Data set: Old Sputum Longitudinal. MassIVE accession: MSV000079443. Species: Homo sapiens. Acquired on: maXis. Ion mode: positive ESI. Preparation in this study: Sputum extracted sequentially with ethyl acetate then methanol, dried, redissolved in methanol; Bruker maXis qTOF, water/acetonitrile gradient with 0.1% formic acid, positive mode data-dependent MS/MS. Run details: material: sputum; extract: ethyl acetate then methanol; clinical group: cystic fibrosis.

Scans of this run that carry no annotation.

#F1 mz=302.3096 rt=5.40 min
strong (>30%): 102.084 106.082 196.023 284.292
medium (5-30%): 63.906 121.007 123.064 158.000 159.075 185.123 219.896 240.221 240.261 256.262 257.260 259.284 284.972 285.291 285.322 300.169

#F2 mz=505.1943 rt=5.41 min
strong (>30%): 121.097 437.196 438.191
medium (5-30%): 119.082 174.929 190.157 288.912 292.885 313.097 343.016 360.138 408.023 422.185 425.298 437.450 439.191 440.218 458.146 461.161 462.157 471.170 500.998

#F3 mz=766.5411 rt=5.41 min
strong (>30%): 437.191 438.191
medium (5-30%): 184.064 188.064 257.117 297.154 346.333 349.242 356.346 360.897 424.900 437.263 439.189 455.161 466.908 521.142 529.112 556.250 566.863 579.528 590.751 709.487

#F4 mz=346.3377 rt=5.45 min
strong (>30%): 102.083 284.290 285.295
medium (5-30%): 106.071 119.078 119.097 215.090 222.925 240.266 245.960 248.921 283.169 285.110 288.240 303.172 315.178 328.316 329.320 331.208
weak (<5%): 285.325 293.731 310.344

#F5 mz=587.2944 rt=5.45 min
strong (>30%): 173.071 437.193 438.197
medium (5-30%): 102.058 104.099 133.073 158.013 174.120 178.128 181.115 273.191 291.227 340.200 370.183 386.885 417.274 439.217 459.173 487.281 509.159 525.303 540.144

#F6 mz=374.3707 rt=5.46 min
strong (>30%): 112.913 146.993 159.005 269.282 291.821 312.325
medium (5-30%): 104.994 109.057 119.008 126.080 128.978 135.075 140.977 185.134 213.035 222.937 229.050 256.926 271.074 330.332 356.343 372.245

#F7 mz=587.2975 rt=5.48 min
strong (>30%): 437.189 437.224
medium (5-30%): 120.074 136.073 172.092 173.076 174.025 174.073 220.939 249.147 297.164 300.107 311.097 319.907 362.282 434.841 438.190 439.196 458.278 464.003 549.136 558.331

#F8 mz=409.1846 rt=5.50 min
strong (>30%): 163.009 224.898 232.926 238.940 250.172 254.924 287.035 331.211 339.210 359.244 399.019

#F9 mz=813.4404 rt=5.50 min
strong (>30%): 437.192 438.195
medium (5-30%): 168.054 184.068 185.121 207.993 293.104 323.830 339.291 339.808 366.163 395.181 397.344 398.368 399.215 401.228 453.177 494.226 556.443 682.812 686.664 751.381

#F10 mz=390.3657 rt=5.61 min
strong (>30%): 328.317 329.319
medium (5-30%): 88.060 106.083 132.096 137.003 146.111 284.293 352.929
weak (<5%): 87.054 130.083 130.990 183.182 240.268 245.159 276.730 307.120 312.302 313.692 344.680 370.864 373.347

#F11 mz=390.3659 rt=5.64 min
strong (>30%): 328.318
medium (5-30%): 123.084 144.995 146.109 156.039 161.125 162.068 194.925 197.017 204.032 241.268 254.908 266.131 266.290 267.291 283.919 313.207 321.700 329.323 339.211 378.935 385.227

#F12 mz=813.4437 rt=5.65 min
strong (>30%): 399.216 437.190 438.200
medium (5-30%): 151.815 184.070 207.995 277.204 298.882 338.295 354.932 396.336 397.346 398.340 400.226 415.200 445.221 484.899 488.854 617.196 635.150 730.070 769.122
